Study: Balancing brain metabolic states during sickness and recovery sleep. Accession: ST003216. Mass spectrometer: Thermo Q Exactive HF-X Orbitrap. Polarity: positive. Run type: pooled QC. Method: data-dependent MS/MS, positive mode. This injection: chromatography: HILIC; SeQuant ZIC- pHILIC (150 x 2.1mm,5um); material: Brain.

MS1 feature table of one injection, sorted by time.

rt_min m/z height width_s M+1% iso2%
0.07 124.0869 1.0e7 8 - -
0.07 128.1069 9.6e6 10 - -
0.09 114.0912 9.6e6 8 - -
0.13 74.0963 1.9e7 10 - -
0.16 114.0913 9.4e6 3 - -
0.16 124.0869 9.2e6 4 - -
0.25 114.0912 8.9e6 5 - -
0.26 212.0948 2.8e7 4 - -
0.28 114.0912 9.4e6 7 - -
0.34 74.0963 1.8e7 13 - -
0.38 124.0868 8.4e6 5 - -
0.41 114.0912 9.2e6 15 - -
0.41 113.1071 8.1e6 3 - -
0.45 152.1279 1.4e7 17 - -
0.47 113.1072 8.9e6 10 - -
0.48 124.0869 9.1e6 17 - -
0.58 128.1068 9.4e6 17 - -
0.73 74.0963 1.6e7 12 - -
0.79 212.0948 2.8e7 31 - -
0.82 74.0963 1.5e7 4 - -
0.84 212.0948 2.9e7 4 - -
0.89 114.0912 9.5e6 3 - -
0.89 128.1069 8.6e6 4 - -
0.93 124.0868 9.0e6 4 - -
0.95 74.0963 1.5e7 7 - -
0.95 128.1069 9.1e6 8 - -
1.02 152.1280 8.8e6 16 - -
1.05 128.1069 9.8e6 12 - -
1.06 124.0869 9.3e6 11 - -
1.08 212.0949 2.9e7 26 - -
1.08 114.0913 9.7e6 45 - -
1.09 74.0963 1.7e7 10 - -
1.27 836.5426 9.3e6 7 51 14
1.36 742.4992 5.4e7 6 48 11
1.36 682.3624 8.5e6 7 39 12
1.39 536.1648 1.4e7 8 40 22
1.39 654.3311 1.4e7 8 34 7
1.39 307.1284 1.3e7 8 17 -
1.39 656.2253 1.2e7 7 58 32
1.40 714.4678 2.3e8 7 43 11
1.40 628.1940 1.1e8 8 54 31
1.40 355.0694 1.0e8 9 - -
1.40 702.2127 8.3e7 8 62 40
1.40 445.1195 4.9e7 9 28 20
1.40 776.2312 4.1e7 8 70 52
1.40 473.1913 4.0e7 7 22 4
1.40 429.0882 2.1e7 9 30 22
1.40 356.0685 2.1e7 9 10 12
1.40 637.3045 2.0e7 8 37 8
1.40 357.0663 1.7e7 8 - -
1.40 850.2498 1.6e7 7 - -
1.40 248.0586 1.6e7 9 - -
1.40 529.2538 9.2e6 7 27 -
1.40 730.2437 8.4e6 7 64 43
1.41 371.1008 2.2e8 9 23 17
1.41 223.0634 1.4e8 12 6 9
1.41 554.1753 8.3e7 9 42 26
1.41 297.0821 7.3e7 11 - -
1.41 480.1566 2.9e7 10 31 18
1.41 463.1299 2.5e7 9 28 -
1.41 225.0427 2.4e7 9 - -
1.41 582.2065 2.2e7 9 38 22
1.41 190.0712 2.2e7 10 6 7
1.41 508.1879 1.5e7 10 39 -
1.41 851.2504 1.4e7 6 68 -
1.42 299.0613 3.7e7 11 4 10
1.42 224.0630 2.1e7 12 6 7
1.42 281.0507 1.2e7 11 - -
1.42 298.0815 1.2e7 11 10 9
1.42 299.0787 9.5e6 10 - -
1.44 389.1111 1.7e7 12 24 17
1.44 788.6157 1.0e7 15 45 14
1.44 149.0448 9.3e6 12 - -
1.46 782.5682 4.1e7 16 47 -
1.46 806.5681 2.8e7 16 56 -
1.46 451.3177 2.7e7 18 24 -
1.46 810.5999 1.4e7 16 54 16
1.46 808.5849 1.2e7 13 55 -
1.47 760.5839 1.0e8 17 48 11
1.47 149.0232 9.6e6 122 - -
1.48 376.3415 1.2e7 6 20 -
1.48 359.3150 1.2e7 4 21 -
1.48 758.5683 9.8e6 16 45 -
1.48 734.5689 9.6e6 16 48 15
1.49 786.5997 9.3e6 18 - -
1.50 119.0854 9.5e7 11 - -
1.50 281.1381 2.5e7 14 15 -
1.50 732.5526 1.2e7 15 - -
1.50 107.0854 1.1e7 16 - -
1.52 415.2108 4.5e8 15 25 4
1.53 284.2943 9.8e8 19 20 2
1.53 567.5815 8.1e7 16 38 7
1.53 256.2631 7.5e7 6 - -
1.53 298.2736 2.5e7 14 22 -
1.53 91.0541 1.1e7 7 9 -
1.53 71.0723 9.9e6 18 - -
1.54 432.2374 2.1e8 15 27 4
1.55 135.0803 2.5e7 14 - -
1.55 120.0888 8.3e6 9 - -
1.56 460.2686 3.2e8 18 28 4
1.56 257.2664 1.2e7 17 - -
1.56 539.5503 1.1e7 14 38 -
1.58 325.3208 3.0e7 20 21 -
1.58 282.2789 2.0e7 17 17 7
1.65 488.2999 1.1e7 23 - -
1.65 526.2921 1.0e7 12 32 -
1.66 341.3044 2.0e7 4 - -
1.72 302.1957 2.6e7 6 14 -
1.72 426.3570 1.0e7 10 25 -
1.73 174.1487 6.2e7 10 - -
1.74 522.3547 3.9e7 7 24 3
1.74 524.3704 2.4e7 9 26 4
1.74 400.3415 1.2e7 8 29 -
1.78 496.3390 1.1e8 7 26 4
1.78 300.2012 1.0e7 4 11 -
1.79 372.3102 1.3e7 4 23 -
1.79 124.0868 1.2e7 4 - -
1.81 216.1956 5.5e7 5 12 -
1.81 239.1486 2.9e7 3 8 -
1.81 256.1751 1.6e7 3 8 -
1.82 192.1593 5.5e8 3 10 -
1.82 195.1225 3.9e7 3 9 -
1.82 128.1069 2.6e7 3 6 -
1.82 247.1663 1.3e7 3 12 -
1.83 266.1512 3.9e7 3 11 -
1.83 220.1177 3.5e7 3 9 -
1.83 124.0869 3.5e7 3 5 -
1.83 125.0709 2.8e7 3 7 2
1.83 114.0912 1.3e7 28 - -
1.83 246.2061 1.2e7 8 - -
1.83 198.0524 1.2e7 3 - -
1.83 151.0964 1.1e7 3 - -
1.83 132.1018 9.6e6 3 - -
1.84 181.0258 2.2e7 11 4 -
1.84 226.0836 8.4e6 10 - -
1.85 329.3520 1.1e7 21 - -
1.87 171.1126 2.2e7 10 9 -
1.87 190.1072 1.6e7 6 7 -
1.91 212.0949 9.3e7 14 7 4
1.91 194.0844 1.4e7 16 7 5
1.91 118.0861 1.3e7 15 4 -
1.91 104.0705 1.1e7 13 4 -
1.92 74.0963 1.5e7 12 5 -
1.95 123.0551 1.6e7 3 - -
2.05 139.1229 1.7e7 6 - -
2.05 113.1072 1.3e7 8 - -
2.11 123.0551 2.4e7 5 - -
2.12 192.1593 3.2e7 17 - -
2.17 123.0552 2.5e7 7 - -
2.32 74.0963 8.2e6 16 - -
2.34 123.0552 2.4e7 4 - -
2.37 114.0912 1.0e7 8 - -
2.41 123.0552 3.5e7 10 - -
2.53 128.1069 1.5e7 9 - -
2.56 246.2061 1.1e7 4 - -
2.58 114.0913 1.2e7 9 - -
2.61 192.1593 2.0e7 12 - -
2.66 123.0552 5.8e7 11 - -
2.66 246.2060 1.6e7 6 - -
2.66 203.1833 1.5e7 5 - -
2.67 124.0868 2.0e7 3 - -
2.70 246.2061 1.5e7 3 - -
2.77 124.0869 4.5e7 6 - -
2.77 128.1069 2.1e7 17 - -
2.77 83.0603 1.2e7 6 - -
2.81 203.1833 2.2e7 9 - -
2.83 123.0552 9.0e7 11 - -
2.86 246.2061 2.2e7 12 12 -
2.86 114.0913 1.3e7 10 - -
2.88 203.1833 3.8e7 4 - -
2.88 128.1069 2.3e7 9 7 -
2.88 239.1387 1.3e7 5 12 -
2.88 248.2217 1.2e7 6 15 -
2.92 123.0551 1.9e8 5 - -
2.92 98.0712 1.1e7 4 - -
2.92 522.3546 9.4e6 6 31 -
2.93 124.0868 1.0e8 4 6 -
2.94 202.1798 3.7e9 3 12 1
2.94 102.0912 6.0e7 4 5 -
2.94 496.3388 5.6e7 4 25 4
2.94 203.1776 1.5e7 3 6 11
2.94 247.1662 1.4e7 3 13 -
2.94 158.1538 1.1e7 3 7 -
2.94 84.0807 8.8e6 3 - -
2.95 123.0551 1.3e9 2 7 -
2.95 266.1511 7.0e7 3 9 -
2.95 125.0708 2.7e7 3 7 -
2.95 467.3238 1.2e7 3 - -
2.96 153.0657 1.2e7 4 - -
2.96 298.0963 8.4e6 3 7 -
2.97 212.0949 2.8e7 3 - -
2.97 118.0861 9.1e6 3 7 -
3.00 114.0913 1.2e7 10 - -
3.03 123.0553 5.1e7 4 - -
3.03 212.0949 3.8e7 4 - -
3.03 118.0861 8.5e6 10 - -
3.06 124.0868 1.2e7 9 - -
3.07 114.0912 1.1e7 10 - -
3.19 220.1177 5.8e7 20 10 1
3.23 128.1068 9.0e6 7 - -
